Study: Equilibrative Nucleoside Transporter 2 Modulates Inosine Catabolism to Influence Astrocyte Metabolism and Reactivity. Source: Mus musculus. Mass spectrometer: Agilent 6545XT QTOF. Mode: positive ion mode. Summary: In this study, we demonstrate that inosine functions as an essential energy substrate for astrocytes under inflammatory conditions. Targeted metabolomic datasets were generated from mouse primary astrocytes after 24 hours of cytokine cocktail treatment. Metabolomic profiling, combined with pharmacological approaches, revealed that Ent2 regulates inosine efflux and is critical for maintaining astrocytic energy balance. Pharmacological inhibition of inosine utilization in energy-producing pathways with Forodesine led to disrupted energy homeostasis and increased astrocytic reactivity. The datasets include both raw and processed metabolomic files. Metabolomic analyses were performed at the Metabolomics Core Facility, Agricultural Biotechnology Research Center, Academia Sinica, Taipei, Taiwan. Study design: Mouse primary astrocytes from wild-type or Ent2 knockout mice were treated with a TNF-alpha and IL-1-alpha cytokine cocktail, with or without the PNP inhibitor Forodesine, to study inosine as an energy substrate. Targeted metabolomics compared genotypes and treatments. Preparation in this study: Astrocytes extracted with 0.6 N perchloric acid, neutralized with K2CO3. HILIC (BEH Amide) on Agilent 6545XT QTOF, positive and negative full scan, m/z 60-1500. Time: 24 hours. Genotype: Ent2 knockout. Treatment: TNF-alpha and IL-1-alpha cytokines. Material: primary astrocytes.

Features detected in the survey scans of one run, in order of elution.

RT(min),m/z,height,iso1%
3.20,160.041,6.1e2,-
3.20,167.107,5.4e2,-
3.20,421.329,3.9e2,-
3.20,121.040,3.3e2,-
3.20,182.082,3.2e2,-
3.20,136.062,3.2e2,-
3.20,169.133,3.0e2,-
3.20,97.076,1.6e3,-
3.20,124.076,5.5e2,-
3.20,201.102,5.4e2,-
3.20,320.164,4.1e2,-
3.20,101.071,4.0e2,-
3.20,149.024,3.6e2,-
3.21,268.090,7.1e2,-
3.21,236.149,6.5e2,-
3.21,223.977,5.3e2,-
3.21,229.155,4.3e2,-
3.21,245.160,3.7e2,-
3.21,79.054,3.2e2,-
3.22,99.081,1.6e3,-
3.22,246.108,1.2e3,-
3.22,187.108,9.9e2,-
3.22,143.154,6.3e2,-
3.22,250.891,3.4e2,-
3.23,172.181,8.1e2,-
3.23,75.092,7.1e2,-
3.23,100.040,6.3e2,-
3.23,77.038,4.8e2,-
3.23,229.082,4.1e2,-
3.24,214.154,9.7e2,-
3.24,169.097,7.0e2,-
3.24,162.899,4.6e2,-
3.24,124.086,4.2e2,-
3.24,213.208,4.1e2,-
3.24,244.158,3.3e2,-
3.26,316.785,1.2e3,-
3.27,191.983,1.2e3,-
3.27,332.816,6.6e2,-
3.28,608.717,1.6e3,-
3.28,428.795,1.4e3,-
3.28,180.872,1.3e3,-
3.28,610.715,9.3e2,-
3.28,528.769,8.5e2,-
3.28,512.736,8.2e2,-
3.28,430.793,6.9e2,-
3.28,610.850,3.2e2,-
3.29,584.813,1.3e3,-
3.29,904.642,1.3e3,36
3.29,804.671,1.3e3,55
3.29,624.747,1.2e3,-
3.29,706.694,1.2e3,50
3.29,292.882,8.7e2,-
3.29,316.920,7.9e2,-
3.29,722.724,6.6e2,-
3.29,756.680,6.2e2,64
3.29,626.745,5.3e2,-
3.29,724.723,4.9e2,-
3.30,472.803,1.5e3,-
3.30,1100.596,1.2e3,30
3.30,768.728,9.6e2,-
3.30,670.753,9.0e2,-
3.30,902.647,8.7e2,83
3.30,1098.600,8.4e2,52
3.30,785.702,8.0e2,65
3.30,866.706,7.5e2,-
3.30,586.811,7.4e2,-
3.30,1000.623,7.0e2,51
3.30,854.657,5.9e2,-
3.30,736.713,5.8e2,-
3.30,737.712,5.1e2,-
3.30,952.634,4.9e2,87
3.30,194.905,4.6e2,-
3.30,835.689,4.4e2,-
3.30,388.860,4.3e2,-
3.30,918.678,3.9e2,-
3.30,931.668,3.8e2,-
3.30,1062.658,7.6e2,-
3.30,488.834,7.3e2,-
3.30,932.667,6.4e2,88
3.30,883.679,6.3e2,71
3.30,913.698,6.0e2,-
3.30,572.778,5.9e2,-
3.30,784.702,5.1e2,-
3.30,140.937,5.0e2,-
3.30,834.690,4.8e2,-
3.30,814.723,4.7e2,-
3.30,981.655,4.5e2,91
3.30,882.679,4.1e2,-
3.30,1198.573,4.1e2,-
3.30,1031.641,4.0e2,-
3.30,1080.630,3.5e2,-
3.30,1079.630,3.2e2,-
3.31,964.682,1.0e3,-
3.31,1128.622,4.3e2,-
3.31,911.701,3.8e2,-
3.31,813.722,3.4e2,-
3.31,1030.644,3.1e2,-
3.32,1156.642,1.4e3,-
3.32,1254.617,5.0e2,-
3.32,962.187,3.2e2,-
3.33,912.699,5.7e2,-
3.33,865.711,5.3e2,-
3.33,1011.674,4.0e2,-
3.33,434.868,4.0e2,-
3.33,1258.611,3.7e2,-
3.34,632.819,4.1e2,-
3.34,1452.568,2.9e2,-
3.35,1256.615,6.3e2,-
3.35,1157.642,6.0e2,-
3.35,139.941,3.5e2,-
3.35,1108.654,3.1e2,-
3.35,823.779,8.8e2,-
3.35,1160.636,7.1e2,-
3.35,1010.675,4.1e2,-
3.35,1354.591,3.6e2,-
3.37,336.891,1.6e3,-
3.37,531.848,1.2e3,-
3.37,728.797,8.5e2,-
3.37,825.778,5.8e2,-
3.37,1186.660,3.3e2,-
3.37,1109.652,2.7e2,-
3.38,826.774,9.8e2,-
3.38,1137.673,3.5e2,94
3.39,921.755,8.0e2,-
3.39,238.913,8.0e2,-
3.39,1088.684,2.3e2,-
3.42,1120.703,4.5e2,-
3.43,1116.706,1.3e3,46
3.43,1019.731,6.2e2,-
3.43,1412.634,3.5e2,-
3.44,1167.693,3.5e2,-
3.46,1214.682,6.2e2,-
3.47,1216.681,6.4e2,49
3.47,1166.693,3.5e2,-
3.52,1314.658,3.4e2,-
3.59,1215.682,3.8e2,-
3.61,1218.679,2.7e2,-
3.62,1119.705,3.9e2,-
3.62,1160.635,3.0e2,-
3.69,1002.755,8.2e2,-
3.69,1004.754,5.9e2,-
3.70,906.777,7.1e2,-
3.70,1100.733,5.1e2,-
3.70,810.799,3.3e2,-
3.70,1198.709,2.9e2,-
3.70,650.784,2.8e2,-
3.72,904.779,1.2e3,-
3.72,710.825,9.0e2,-
3.72,1102.731,4.4e2,-
3.72,1003.758,2.5e2,-
3.73,416.894,1.1e3,-
3.73,888.805,8.4e2,-
3.73,792.827,8.4e2,-
3.73,890.804,5.1e2,-
3.73,516.871,3.0e2,-
3.74,790.829,1.6e3,-
3.74,774.855,1.5e3,-
3.74,498.897,1.2e3,-
3.74,596.875,1.2e3,-
3.74,694.851,8.8e2,-
3.74,160.901,1.4e3,-
3.75,302.945,1.3e3,-
3.75,972.941,1.3e3,-
3.76,956.968,1.6e3,-
3.76,1038.970,9.0e2,-
3.76,1120.973,6.3e2,-
3.77,1202.974,3.8e2,-
3.78,981.995,3.2e2,-
3.79,884.018,3.2e2,-
3.79,1171.027,1.1e3,-
3.79,1187.001,7.0e2,-
3.79,933.008,4.2e2,-
3.79,974.008,4.1e2,-
3.80,1089.026,1.3e3,26
3.80,1022.996,1.2e3,-
3.80,1104.999,9.7e2,35
3.81,948.981,1.3e3,-
3.81,882.952,1.2e3,-
3.81,964.955,1.1e3,-
3.81,866.978,1.1e3,-
3.81,1128.960,4.2e2,-
3.81,778.989,4.1e2,-
3.82,800.950,1.5e3,-
3.82,816.923,1.3e3,-
3.82,808.937,1.2e3,-
3.82,898.927,1.1e3,-
3.82,890.940,9.8e2,-
3.82,980.928,8.5e2,-
3.82,374.963,8.3e2,-
3.83,652.917,1.6e3,-
3.83,726.934,1.6e3,-
3.83,644.930,1.5e3,-
3.83,734.921,1.5e3,-
3.83,382.948,1.4e3,-
3.83,750.895,9.9e2,-
3.83,742.908,9.3e2,-
3.83,390.936,8.7e2,-
3.83,660.905,8.5e2,-
3.83,824.911,8.3e2,-
3.83,758.882,8.3e2,-
3.83,832.897,7.9e2,-
3.83,922.887,4.9e2,-
3.83,466.950,4.7e2,-
3.83,310.933,3.1e2,-
3.84,480.926,1.6e3,-
3.84,488.913,1.5e3,-
3.84,398.922,1.0e3,-
3.84,668.891,9.5e2,-
3.84,676.879,9.1e2,-
3.84,586.889,8.9e2,-
3.84,578.902,8.6e2,-
3.84,594.876,7.9e2,-
3.84,220.941,7.0e2,-
3.84,766.868,6.8e2,-
3.84,692.854,6.8e2,-
3.84,406.910,5.6e2,-
3.84,204.968,5.1e2,-
3.84,774.857,5.1e2,-
3.84,242.961,5.0e2,-
3.84,512.931,4.4e2,-
3.84,684.865,4.1e2,-
3.84,78.956,1.6e3,-
3.84,146.926,1.3e3,-
3.84,496.899,1.1e3,-
3.84,512.874,9.4e2,-
3.84,414.897,8.3e2,-
3.84,504.887,7.7e2,-
3.84,528.904,6.3e2,-
3.84,446.902,6.0e2,-
3.84,318.918,5.9e2,-
3.84,602.863,5.7e2,-
3.84,430.928,5.6e2,-
3.84,610.850,5.5e2,-
3.84,520.860,5.1e2,-
3.84,544.879,4.9e2,-
3.84,84.964,4.8e2,-
3.84,348.925,4.5e2,-
3.84,708.826,3.9e2,-
3.84,258.936,3.3e2,-
3.85,332.894,1.4e3,-
3.85,340.881,1.2e3,-
3.85,234.917,1.2e3,-
3.85,430.870,7.5e2,-
3.85,266.922,6.2e2,-
3.85,626.823,4.1e2,-
3.85,618.837,3.9e2,-
3.85,560.853,3.0e2,-
3.86,528.848,7.8e2,-
3.86,446.845,6.7e2,-
3.86,96.928,6.2e2,-
3.86,282.896,6.2e2,-
3.86,326.905,5.8e2,-
3.86,462.876,5.1e2,-
3.86,502.811,4.6e2,-
3.86,544.821,4.5e2,-
3.86,470.864,4.5e2,-
3.86,486.837,4.4e2,-
3.86,274.910,4.1e2,-
3.86,356.854,3.6e2,-
3.86,552.808,2.8e2,-
3.87,296.065,6.9e2,-
3.87,388.861,5.8e2,-
3.87,298.870,3.7e2,-
3.87,454.832,3.5e2,-
3.87,536.834,3.1e2,-
3.88,348.868,1.2e3,-
3.88,462.818,4.2e2,-
3.88,568.783,4.0e2,-
3.88,366.840,2.4e2,-
3.89,250.891,7.3e2,-
3.89,380.816,6.6e2,-
3.89,364.842,1.3e3,-
3.89,266.865,1.1e3,-
3.89,306.857,1.0e3,-
3.89,372.830,5.8e2,-
3.89,290.884,5.3e2,-
3.89,404.834,5.0e2,-
3.89,470.805,4.2e2,-
3.90,420.809,4.8e2,-
3.90,486.779,4.0e2,-
3.90,412.821,3.0e2,-
3.91,322.831,1.3e3,-
3.91,282.839,1.3e3,-
3.91,526.715,4.2e2,-
3.91,510.741,3.6e2,-
3.92,406.775,3.0e2,-
3.93,388.803,9.6e2,-
3.93,428.795,5.3e2,-
3.94,338.805,1.1e3,-
3.94,340.803,3.2e2,-
3.94,404.777,1.1e3,-
3.94,444.769,5.2e2,-
3.94,460.743,4.4e2,-
3.96,420.751,7.5e2,-
3.96,241.154,5.1e2,-
3.97,422.749,3.4e2,-
3.97,542.689,3.1e2,-
3.97,350.934,2.9e2,-
3.98,354.778,7.9e2,-
3.98,96.069,4.5e2,-
3.99,207.015,4.5e2,-
3.99,366.907,3.8e2,-
3.99,162.113,8.2e2,-
3.99,222.988,6.6e2,-
3.99,191.040,5.0e2,-
3.99,98.975,3.3e2,-
4.00,244.969,6.4e2,-
4.00,159.168,2.5e2,-
4.01,56.049,1.4e3,-
4.01,85.028,5.4e2,-
4.01,260.944,4.1e2,-
4.01,228.995,4.1e2,-
4.01,261.174,3.2e2,-
4.02,134.027,1.0e3,-
4.02,156.102,7.6e2,-
4.02,88.021,5.7e2,-
4.02,58.065,5.3e2,-
4.02,147.077,4.4e2,-
4.02,93.070,3.8e2,-
4.02,140.126,3.4e2,-
4.02,382.881,2.9e2,-
4.02,156.149,2.9e2,-
4.03,136.062,1.4e3,-
4.03,101.070,5.6e2,-
4.03,88.048,3.8e2,-
4.04,69.034,5.5e2,-
4.04,186.197,4.2e2,-
4.04,204.225,3.8e2,-
4.04,104.071,3.6e2,-
4.06,101.060,1.0e3,-
4.08,286.212,4.6e2,-
4.09,161.137,1.1e3,-
4.09,321.066,5.1e2,-
4.09,455.959,3.1e2,-
4.11,60.081,4.9e2,-
4.11,258.974,3.8e2,-
4.11,1067.371,3.6e2,-
4.11,340.966,3.4e2,-
4.12,384.065,1.6e3,-
4.12,399.043,1.5e3,-
4.12,561.153,9.8e2,-
4.12,252.904,8.3e2,-
4.12,207.206,6.1e2,-
4.12,545.180,5.7e2,-
4.12,268.878,4.8e2,-
4.12,352.860,3.7e2,-
4.13,214.948,1.3e3,-
4.13,240.100,1.2e3,-
4.13,80.974,1.0e3,-
4.13,403.134,9.4e2,-
4.13,522.201,8.0e2,-
4.13,71.073,7.7e2,-
4.13,306.088,6.6e2,-
4.13,657.141,5.9e2,-
4.13,262.104,5.3e2,-
4.13,575.149,4.7e2,-
4.13,383.068,4.1e2,-
4.13,627.172,3.6e2,-
4.14,441.090,8.4e2,-
4.14,62.963,4.5e2,-
4.14,344.073,3.8e2,-
4.14,356.003,2.9e2,-
4.14,336.087,1.0e3,-
4.14,426.112,9.3e2,-
4.19,102.091,6.9e2,-
4.19,162.113,4.3e2,-
4.19,77.038,3.6e2,-
4.19,448.075,3.5e2,-
4.19,79.054,3.0e2,-
4.20,276.191,1.6e3,-
4.20,100.076,7.2e2,-
4.20,228.927,7.0e2,-
4.20,200.911,5.0e2,-
4.21,244.901,6.5e2,-
4.21,429.239,3.7e2,-
4.21,157.169,2.9e2,-
4.22,269.233,6.8e2,-
4.22,375.098,5.2e2,-
4.22,186.197,4.0e2,-
4.22,75.091,3.2e2,-
4.23,463.318,4.1e2,-
4.23,465.332,2.6e2,-
4.24,195.003,7.0e2,-
4.24,261.054,5.7e2,-
4.24,437.302,3.9e2,-
4.24,253.202,3.7e2,-
4.24,236.175,3.4e2,-
4.24,213.207,3.0e2,-
4.24,129.102,3.2e2,-
4.25,113.071,4.6e2,-
4.25,210.196,4.2e2,-
4.25,123.055,3.0e2,-
4.26,538.108,1.1e3,-
4.26,96.081,8.4e2,-
4.26,124.087,7.1e2,-
4.26,216.062,3.4e2,-
4.26,268.878,2.6e2,-
4.27,291.974,1.0e3,-
4.27,276.000,7.4e2,-
4.27,252.904,4.2e2,-
